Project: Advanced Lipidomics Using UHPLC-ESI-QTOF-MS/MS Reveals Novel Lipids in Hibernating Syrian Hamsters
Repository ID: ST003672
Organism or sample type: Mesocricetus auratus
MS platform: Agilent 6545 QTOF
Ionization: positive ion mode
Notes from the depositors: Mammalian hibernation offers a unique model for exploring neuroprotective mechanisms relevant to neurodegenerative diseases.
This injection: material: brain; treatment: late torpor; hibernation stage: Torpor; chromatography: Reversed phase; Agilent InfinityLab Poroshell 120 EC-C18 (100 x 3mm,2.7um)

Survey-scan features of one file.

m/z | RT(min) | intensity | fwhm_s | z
383.331 | 6.31 | 2.7e4 | 6 | 1
744.598 | 6.38 | 7.5e3 | 6 | 1
726.587 | 6.38 | 6.7e3 | 6 | 1
752.522 | 6.50 | 7.6e3 | 6 | 1
793.549 | 6.50 | 6.9e3 | 6 | 1
678.506 | 6.58 | 9.1e3 | 9 | 1
719.533 | 6.60 | 1.3e4 | 7 | 1
728.603 | 6.63 | 2.4e4 | 7 | 1
750.585 | 6.63 | 9.9e3 | 6 | 1
385.346 | 6.68 | 7.5e4 | 6 | 1
728.522 | 6.73 | 1.0e4 | 6 | 1
769.549 | 6.73 | 7.4e3 | 7 | 1
577.519 | 6.96 | 8.3e3 | 10 | 1
640.587 | 7.20 | 1.4e4 | 23 | 1
759.564 | 7.21 | 7.5e3 | 6 | 1
725.557 | 7.23 | 1.4e4 | 8 | 1
733.549 | 7.23 | 7.5e3 | 7 | 1
703.576 | 7.25 | 3.8e5 | 7 | 1
627.535 | 7.25 | 2.8e4 | 6 | 1
887.564 | 7.25 | 9.7e3 | 6 | 1
577.519 | 7.26 | 2.4e4 | 8 | 1
598.486 | 7.26 | 1.0e4 | 7 | 1
656.539 | 7.26 | 9.5e3 | 6 | 1
909.546 | 7.28 | 1.4e4 | 7 | 1
771.514 | 7.28 | 9.2e3 | 6 | 1
706.539 | 7.31 | 3.0e5 | 6 | 1
764.591 | 7.33 | 3.3e4 | 9 | 1
369.351 | 7.35 | 1.2e4 | 11 | 1
409.321 | 7.39 | 9.4e3 | 16 | -
443.305 | 7.39 | 9.4e3 | 16 | 1
429.289 | 7.39 | 9.2e3 | 16 | 1
536.503 | 7.39 | 8.2e3 | 8 | 1
423.336 | 7.39 | 8.2e3 | 16 | 1
457.321 | 7.39 | 6.3e3 | 16 | 1
395.305 | 7.41 | 1.0e4 | 18 | 1
735.587 | 7.41 | 7.7e3 | 7 | 1
758.625 | 7.41 | 6.3e3 | 7 | 1
594.557 | 7.43 | 4.7e4 | 6 | 1
864.622 | 7.43 | 2.3e4 | 8 | 1
880.507 | 7.43 | 1.1e4 | 14 | 1
858.525 | 7.44 | 2.0e4 | 15 | 1
806.570 | 7.46 | 8.6e4 | 9 | 1
836.544 | 7.46 | 7.7e4 | 17 | 1
762.528 | 7.48 | 3.2e4 | 15 | 1
784.509 | 7.48 | 8.2e3 | 17 | 1
729.591 | 7.54 | 6.0e4 | 8 | 1
732.555 | 7.56 | 6.1e5 | 9 | 1
790.607 | 7.56 | 1.0e5 | 8 | 1
754.535 | 7.56 | 2.6e4 | 9 | 1
764.523 | 7.66 | 7.7e4 | 7 | 1
786.505 | 7.66 | 1.2e4 | 8 | 1
788.543 | 7.73 | 1.8e4 | 20 | 1
782.570 | 7.78 | 1.1e5 | 8 | 1
840.622 | 7.78 | 1.4e4 | 7 | 1
721.549 | 7.79 | 2.2e4 | 7 | 1
705.590 | 7.86 | 7.0e3 | 9 | 1
821.580 | 7.93 | 1.4e4 | 9 | 1
780.552 | 7.94 | 1.1e4 | 12 | 1
816.622 | 7.99 | 1.2e4 | 8 | 1
747.566 | 8.01 | 4.4e5 | 8 | 1
706.539 | 8.01 | 1.4e5 | 8 | 1
758.570 | 8.01 | 1.4e5 | 10 | 1
577.519 | 8.01 | 5.4e4 | 8 | 1
740.523 | 8.01 | 3.2e4 | 8 | 1
711.493 | 8.01 | 2.6e4 | 8 | 1
805.617 | 8.01 | 1.4e4 | 8 | 1
733.475 | 8.01 | 1.1e4 | 10 | 1
689.512 | 8.01 | 1.0e4 | 9 | -
717.590 | 8.08 | 8.0e3 | 9 | 1
720.554 | 8.18 | 3.4e4 | 19 | 1
881.564 | 8.18 | 6.5e3 | 17 | 1
773.580 | 8.21 | 1.7e4 | 10 | 1
797.580 | 8.26 | 1.1e4 | 9 | 1
756.553 | 8.26 | 1.1e4 | 9 | 1
761.580 | 8.36 | 3.8e4 | 8 | 1
725.510 | 8.36 | 6.4e3 | 11 | 1
577.519 | 8.38 | 2.2e4 | 9 | 1
746.570 | 8.44 | 4.4e4 | 12 | 1
748.527 | 8.54 | 1.6e4 | 9 | 1
784.585 | 8.56 | 9.6e3 | 11 | 1
605.550 | 8.64 | 8.7e3 | 11 | 1
766.581 | 8.79 | 7.0e4 | 9 | 1
744.598 | 8.79 | 3.8e4 | 9 | 1
726.588 | 8.79 | 2.8e4 | 9 | 1
802.651 | 8.79 | 1.1e4 | 7 | 1
225.131 | 8.83 | 6.3e3 | 125 | -
668.619 | 8.93 | 1.3e4 | 22 | 1
538.519 | 8.96 | 2.3e4 | 9 | 1
520.509 | 8.96 | 1.6e4 | 9 | 1
596.573 | 8.98 | 1.1e5 | 10 | 1
560.501 | 8.98 | 1.8e4 | 10 | 1
724.527 | 8.98 | 8.5e3 | 9 | 1
753.589 | 9.08 | 2.9e5 | 8 | 1
789.659 | 9.08 | 2.2e4 | 7 | 1
835.591 | 9.08 | 1.4e4 | 8 | 1
731.609 | 9.09 | 2.5e6 | 9 | 1
769.562 | 9.09 | 1.1e4 | 8 | 1
104.107 | 9.09 | 7.8e3 | 13 | -
1465.168 | 9.13 | 2.0e4 | 7 | 1
1487.149 | 9.13 | 9.2e3 | 7 | 1
755.070 | 9.14 | 1.0e4 | 9 | 1
734.573 | 9.18 | 7.2e6 | 11 | 1
792.625 | 9.18 | 2.1e6 | 12 | 1
1468.133 | 9.18 | 1.1e5 | 7 | 1
772.525 | 9.18 | 2.7e4 | 10 | 1
838.555 | 9.18 | 2.6e4 | 13 | 1
1490.113 | 9.18 | 2.1e4 | 7 | 1
757.054 | 9.18 | 1.9e4 | 9 | -
756.553 | 9.19 | 4.9e5 | 11 | 1
864.550 | 9.19 | 8.8e3 | 13 | 1
841.529 | 9.19 | 7.7e3 | 12 | 1
810.601 | 9.23 | 9.2e3 | 11 | 1
750.586 | 9.34 | 1.1e5 | 8 | 1
786.657 | 9.34 | 7.7e4 | 8 | 1
728.604 | 9.36 | 6.8e4 | 9 | 1
892.654 | 9.36 | 2.2e4 | 9 | 1
710.593 | 9.36 | 9.8e3 | 9 | 1
622.589 | 9.38 | 2.1e5 | 9 | 1
834.601 | 9.38 | 9.2e4 | 10 | 1
586.517 | 9.38 | 2.7e4 | 9 | 1
1494.146 | 9.38 | 1.0e4 | 11 | 1
790.559 | 9.39 | 3.1e4 | 35 | 1
1510.162 | 9.39 | 8.3e3 | 9 | 1
812.541 | 9.39 | 7.5e3 | 41 | -
564.535 | 9.41 | 6.0e4 | 10 | 1
546.524 | 9.41 | 3.3e4 | 9 | 1
760.590 | 9.48 | 9.2e6 | 16 | 1
818.641 | 9.48 | 2.3e6 | 16 | 1
782.569 | 9.48 | 6.6e5 | 15 | 1
1520.165 | 9.48 | 2.7e5 | 9 | 1
1542.144 | 9.48 | 3.8e4 | 8 | 1
783.069 | 9.48 | 3.4e4 | 12 | -
864.570 | 9.48 | 3.2e4 | 15 | 1
1162.356 | 9.48 | 7.6e3 | 10 | 2
540.303 | 9.48 | 6.5e3 | 15 | -
798.541 | 9.49 | 3.4e4 | 14 | 1
890.564 | 9.51 | 8.4e3 | 18 | 1
867.545 | 9.51 | 8.1e3 | 18 | 1
721.509 | 9.61 | 5.6e5 | 12 | 1
663.455 | 9.61 | 1.9e5 | 11 | 1
685.435 | 9.63 | 6.7e3 | 12 | 1
792.555 | 9.69 | 1.6e5 | 10 | 1
814.536 | 9.69 | 2.7e4 | 10 | 1
850.606 | 9.69 | 1.6e4 | 9 | 1
836.518 | 9.69 | 1.1e4 | 11 | 1
808.582 | 9.71 | 1.2e4 | 14 | 1
768.595 | 9.71 | 7.7e3 | 9 | 1
844.654 | 9.73 | 6.0e4 | 10 | 1
808.666 | 9.73 | 1.2e4 | 11 | 1
786.602 | 9.74 | 2.2e5 | 14 | 1
826.676 | 9.74 | 1.3e4 | 11 | 1
848.658 | 9.74 | 7.9e3 | 11 | 1
718.538 | 9.81 | 7.1e4 | 12 | 1
740.520 | 9.81 | 1.2e4 | 12 | 1
868.653 | 9.83 | 8.8e3 | 9 | 1
810.601 | 9.88 | 7.2e4 | 11 | 1
733.622 | 10.03 | 3.4e4 | 11 | 1
748.585 | 10.03 | 1.2e4 | 14 | 1
537.395 | 10.06 | 1.1e4 | 22 | 1
515.413 | 10.08 | 1.1e4 | 25 | -
744.554 | 10.09 | 3.6e4 | 12 | 1
574.469 | 10.09 | 1.8e4 | 25 | 1
766.535 | 10.11 | 6.6e3 | 14 | 1
532.439 | 10.13 | 1.8e4 | 25 | -
573.466 | 10.14 | 5.2e4 | 25 | -
775.596 | 10.16 | 4.9e4 | 9 | 1
812.521 | 10.18 | 8.5e3 | 13 | 1
768.554 | 10.19 | 1.2e5 | 11 | 1
610.588 | 10.19 | 1.0e4 | 10 | 1
791.546 | 10.19 | 8.4e3 | 10 | -
826.606 | 10.21 | 7.6e3 | 9 | 1
832.663 | 10.23 | 1.3e4 | 12 | 1
934.601 | 10.23 | 6.6e3 | 12 | 1
810.682 | 10.24 | 3.1e4 | 11 | 1
788.672 | 10.24 | 1.7e4 | 9 | 1
752.601 | 10.26 | 1.5e4 | 11 | 1
730.619 | 10.28 | 1.1e4 | 11 | 1
745.621 | 10.31 | 7.3e3 | 12 | 1
748.586 | 10.43 | 2.2e4 | 16 | 1
718.574 | 10.44 | 1.2e4 | 13 | 1
119.090 | 10.51 | 1.6e4 | 109 | -
744.589 | 10.74 | 6.7e3 | 16 | 1
774.602 | 10.81 | 4.8e4 | 16 | 1
720.590 | 10.82 | 2.1e4 | 14 | 1
779.564 | 10.89 | 6.8e3 | 18 | 1
776.559 | 10.96 | 2.6e4 | 12 | 1
746.607 | 11.12 | 1.6e5 | 12 | 1
812.697 | 11.12 | 1.3e4 | 8 | 1
724.524 | 11.12 | 1.1e4 | 11 | 1
768.587 | 11.12 | 6.9e3 | 14 | 1
702.543 | 11.14 | 5.2e4 | 9 | 1
804.658 | 11.19 | 7.3e3 | 13 | 1
794.612 | 11.22 | 1.9e5 | 7 | 1
772.629 | 11.22 | 8.1e4 | 9 | 1
754.619 | 11.22 | 5.4e4 | 8 | 1
830.683 | 11.22 | 4.8e4 | 7 | 1
876.614 | 11.22 | 6.4e3 | 8 | 1
856.698 | 11.27 | 3.9e4 | 6 | 1
696.650 | 11.27 | 1.3e4 | 12 | 1
820.628 | 11.29 | 1.5e5 | 6 | 1
798.645 | 11.29 | 5.0e4 | 6 | 1
780.635 | 11.29 | 3.6e4 | 6 | 1
786.611 | 11.29 | 8.6e3 | 7 | 1
728.559 | 11.31 | 6.0e4 | 8 | 1
750.540 | 11.31 | 1.3e4 | 8 | 1
772.522 | 11.31 | 6.3e3 | 9 | 1
752.558 | 11.32 | 4.0e4 | 7 | 1
774.540 | 11.34 | 9.3e3 | 7 | 1
624.606 | 11.36 | 2.4e6 | 7 | 1
566.552 | 11.36 | 4.8e5 | 6 | 1
588.534 | 11.36 | 3.0e5 | 6 | 1
548.541 | 11.36 | 2.7e5 | 6 | 1
1154.076 | 11.36 | 3.8e4 | 6 | 1
604.506 | 11.36 | 1.5e4 | 7 | 1
759.639 | 11.41 | 3.0e5 | 7 | 1
781.622 | 11.41 | 3.7e4 | 6 | 1
762.603 | 11.44 | 2.0e6 | 6 | 1
784.583 | 11.44 | 1.5e5 | 6 | 1
785.653 | 11.44 | 2.8e4 | 6 | 1
820.655 | 11.46 | 6.2e5 | 6 | 1
838.631 | 11.46 | 1.5e4 | 6 | 1
866.586 | 11.46 | 1.2e4 | 7 | 1
856.698 | 11.46 | 1.1e4 | 6 | 1
800.557 | 11.46 | 7.6e3 | 6 | 1
667.646 | 11.46 | 7.3e3 | 8 | -
824.661 | 11.47 | 2.2e4 | 6 | 1
806.648 | 11.49 | 1.5e4 | 7 | -
882.713 | 11.49 | 1.1e4 | 6 | 1
778.617 | 11.51 | 1.1e5 | 6 | 1
814.688 | 11.51 | 7.3e4 | 6 | 1
756.635 | 11.51 | 6.1e4 | 6 | 1
738.624 | 11.51 | 9.5e3 | 6 | 1
794.592 | 11.51 | 7.7e3 | 5 | 1
840.703 | 11.52 | 2.7e4 | 5 | 1
828.692 | 11.52 | 1.4e4 | 5 | 1
788.619 | 11.54 | 5.1e6 | 7 | 1
846.672 | 11.54 | 1.7e6 | 7 | 1
650.620 | 11.54 | 6.0e4 | 5 | 1
804.629 | 11.54 | 4.0e4 | 11 | 1
796.585 | 11.54 | 3.1e4 | 4 | 1
782.649 | 11.54 | 2.4e4 | 5 | 1
811.100 | 11.54 | 1.8e4 | 5 | -
1576.224 | 11.54 | 1.7e4 | 5 | 1
592.566 | 11.54 | 1.3e4 | 5 | 1
614.547 | 11.54 | 7.7e3 | 6 | 1
574.554 | 11.54 | 6.9e3 | 6 | 1
720.554 | 11.54 | 6.5e3 | 6 | -
810.600 | 11.56 | 4.5e5 | 7 | 1
892.601 | 11.56 | 2.5e4 | 8 | 1
826.572 | 11.56 | 2.4e4 | 7 | 1
895.576 | 11.56 | 9.6e3 | 7 | 1
568.335 | 11.56 | 8.5e3 | 7 | 1
814.633 | 11.59 | 1.8e5 | 6 | 1
872.685 | 11.59 | 5.6e4 | 6 | 1
811.669 | 11.59 | 2.0e4 | 4 | -
818.589 | 11.59 | 1.4e4 | 17 | 1
836.614 | 11.59 | 1.3e4 | 6 | 1
796.628 | 11.61 | 1.5e5 | 4 | 1
774.646 | 11.61 | 7.1e4 | 4 | 1
832.698 | 11.61 | 2.2e4 | 5 | 1
758.221 | 11.61 | 1.0e4 | 5 | 1
799.248 | 11.61 | 1.0e4 | 5 | 1
746.570 | 11.62 | 1.4e5 | 5 | 1
822.644 | 11.62 | 7.9e4 | 5 | 1
800.661 | 11.62 | 3.5e4 | 5 | -
768.551 | 11.62 | 3.1e4 | 6 | 1
739.569 | 11.62 | 2.8e4 | 4 | 1
858.713 | 11.62 | 1.5e4 | 5 | 1
734.613 | 11.62 | 1.4e4 | 5 | 1
790.535 | 11.62 | 1.2e4 | 5 | 1
391.284 | 11.62 | 6.4e3 | 50 | 1
830.647 | 11.64 | 5.5e4 | 5 | 1
866.719 | 11.64 | 3.5e4 | 5 | 1
829.644 | 11.64 | 6.5e3 | 5 | -
808.629 | 11.66 | 5.4e4 | 5 | 1
626.619 | 11.66 | 2.5e4 | 5 | 1
772.585 | 11.66 | 2.4e4 | 5 | 1
786.645 | 11.66 | 1.7e4 | 5 | 1
768.635 | 11.66 | 1.4e4 | 5 | 1
844.697 | 11.66 | 1.2e4 | 5 | 1
844.606 | 11.66 | 9.2e3 | 16 | 1
568.565 | 11.66 | 8.3e3 | 5 | 1
794.568 | 11.66 | 7.3e3 | 6 | 1
395.305 | 11.66 | 6.9e3 | 12 | 1
754.575 | 11.66 | 6.5e3 | 6 | 1
834.644 | 11.67 | 1.4e5 | 4 | 1
801.659 | 11.67 | 5.1e4 | 6 | 1
812.663 | 11.67 | 4.2e4 | 3 | 1
794.650 | 11.67 | 3.1e4 | 4 | 1
870.714 | 11.67 | 2.6e4 | 4 | 1
850.617 | 11.67 | 7.2e3 | 5 | 1
765.585 | 11.69 | 4.0e4 | 5 | 1
760.629 | 11.69 | 2.2e4 | 4 | -
368.425 | 11.69 | 1.6e4 | 51 | 1
830.706 | 11.69 | 1.1e4 | 3 | -
761.652 | 11.71 | 5.0e4 | 5 | 1
780.633 | 11.72 | 1.1e5 | 4 | 1
758.651 | 11.72 | 5.9e4 | 5 | 1
816.704 | 11.72 | 5.7e4 | 4 | 1
638.619 | 11.72 | 4.0e4 | 5 | 1
623.620 | 11.72 | 3.4e4 | 6 | 1
787.667 | 11.72 | 1.4e4 | 4 | -
848.659 | 11.72 | 1.3e4 | 4 | -
565.566 | 11.72 | 9.2e3 | 7 | 1
826.676 | 11.72 | 9.0e3 | 5 | 1
805.679 | 11.72 | 8.6e3 | 5 | -
438.379 | 11.72 | 6.4e3 | 431 | -
806.649 | 11.74 | 2.5e4 | 4 | 1
784.664 | 11.74 | 1.5e4 | 4 | 1
842.718 | 11.74 | 1.4e4 | 4 | 1
817.647 | 11.76 | 7.5e3 | 7 | -
526.519 | 11.77 | 4.3e4 | 8 | 1
776.621 | 11.77 | 1.5e4 | 5 | 1
799.668 | 11.77 | 9.4e3 | 5 | -
548.504 | 11.79 | 1.8e5 | 5 | 1
780.591 | 11.79 | 4.3e4 | 4 | 1
807.596 | 11.79 | 3.1e4 | 5 | 1
818.649 | 11.79 | 2.4e4 | 4 | 1
475.414 | 11.79 | 1.8e4 | 5 | 1
802.572 | 11.79 | 1.3e4 | 4 | 1
796.665 | 11.79 | 1.3e4 | 4 | -
589.530 | 11.79 | 1.2e4 | 6 | 1
746.605 | 11.79 | 8.0e3 | 5 | 1
824.555 | 11.79 | 6.8e3 | 4 | -
802.636 | 11.81 | 3.5e4 | 5 | 1
774.538 | 11.82 | 1.5e4 | 4 | 1
836.658 | 11.82 | 1.3e4 | 5 | -
589.461 | 11.82 | 1.1e4 | 29 | 1
704.559 | 11.82 | 7.7e3 | 4 | 1
730.575 | 11.84 | 2.4e5 | 5 | 1
752.556 | 11.84 | 4.9e4 | 4 | 1
772.621 | 11.84 | 2.0e4 | 6 | 1
686.571 | 11.84 | 1.2e4 | 4 | 1
884.732 | 11.86 | 9.6e5 | 4 | 1
800.662 | 11.86 | 4.3e5 | 5 | 1
858.716 | 11.86 | 3.9e5 | 4 | 1
782.652 | 11.86 | 3.5e5 | 5 | 1
1674.326 | 11.86 | 3.2e4 | 3 | 1
1648.311 | 11.86 | 3.2e4 | 3 | 1
664.625 | 11.86 | 2.9e4 | 5 | 1
811.675 | 11.86 | 1.9e4 | 5 | -
838.617 | 11.86 | 1.2e4 | 4 | 1
638.608 | 11.86 | 1.1e4 | 5 | 1
798.640 | 11.86 | 1.1e4 | 6 | -
830.679 | 11.86 | 7.0e3 | 5 | 1
826.679 | 11.87 | 1.0e6 | 5 | 1
848.661 | 11.87 | 8.7e5 | 6 | 1
808.668 | 11.87 | 7.7e5 | 5 | 1
822.645 | 11.87 | 3.6e5 | 5 | 1
756.591 | 11.87 | 7.5e4 | 6 | 1
748.621 | 11.87 | 3.1e4 | 5 | 1
864.632 | 11.87 | 2.9e4 | 6 | 1
646.613 | 11.87 | 2.3e4 | 4 | 1
851.668 | 11.87 | 1.8e4 | 6 | -
930.661 | 11.87 | 1.3e4 | 7 | 1
774.638 | 11.89 | 1.1e5 | 6 | 1
577.519 | 11.89 | 2.6e4 | 5 | 1
778.572 | 11.89 | 1.3e4 | 7 | 1
617.512 | 11.91 | 5.2e4 | 4 | 1
612.557 | 11.91 | 4.8e4 | 4 | 1
667.527 | 11.91 | 3.8e4 | 4 | 1
873.267 | 11.91 | 3.8e4 | 3 | 1
832.240 | 11.91 | 1.9e4 | 3 | -
640.588 | 11.91 | 1.4e4 | 23 | -
581.561 | 11.91 | 1.0e4 | 17 | 1
633.485 | 11.91 | 8.2e3 | 4 | -
464.358 | 11.91 | 6.5e3 | 455 | -
645.545 | 11.91 | 6.4e3 | 4 | -
652.637 | 11.92 | 4.6e5 | 4 | 1
662.572 | 11.92 | 8.5e4 | 4 | 1
594.582 | 11.92 | 7.9e4 | 4 | 1
576.572 | 11.92 | 4.3e4 | 4 | 1
616.564 | 11.92 | 2.4e4 | 4 | 1
620.597 | 11.92 | 1.3e4 | 8 | 1
638.573 | 11.92 | 9.5e3 | 5 | 1
683.501 | 11.92 | 6.5e3 | 4 | -
868.737 | 11.94 | 9.4e5 | 4 | 1
832.666 | 11.94 | 8.4e5 | 4 | 1
810.684 | 11.94 | 7.8e5 | 4 | 1
792.672 | 11.94 | 1.2e5 | 4 | 1
678.651 | 11.94 | 6.4e4 | 5 | 1
806.649 | 11.94 | 5.5e4 | 4 | 1
842.719 | 11.94 | 5.5e4 | 5 | 1
784.666 | 11.94 | 5.2e4 | 4 | 1
914.666 | 11.94 | 1.2e4 | 4 | 1
648.628 | 11.94 | 8.9e3 | 3 | -
766.655 | 11.94 | 7.9e3 | 4 | 1
813.687 | 11.96 | 6.6e5 | 4 | 1
835.668 | 11.96 | 9.4e4 | 4 | -
787.669 | 11.96 | 5.1e4 | 4 | 1
917.666 | 11.96 | 7.6e3 | 4 | -
695.676 | 11.96 | 6.8e3 | 5 | -
802.678 | 11.97 | 4.0e5 | 4 | 1
824.660 | 11.97 | 3.6e5 | 5 | 1
828.693 | 11.97 | 2.0e5 | 4 | 1
850.675 | 11.97 | 1.8e5 | 6 | 1
860.730 | 11.97 | 1.2e5 | 4 | 1
704.667 | 11.97 | 8.8e4 | 5 | 1
790.632 | 11.97 | 7.1e4 | 5 | 1
886.745 | 11.97 | 6.3e4 | 4 | 1
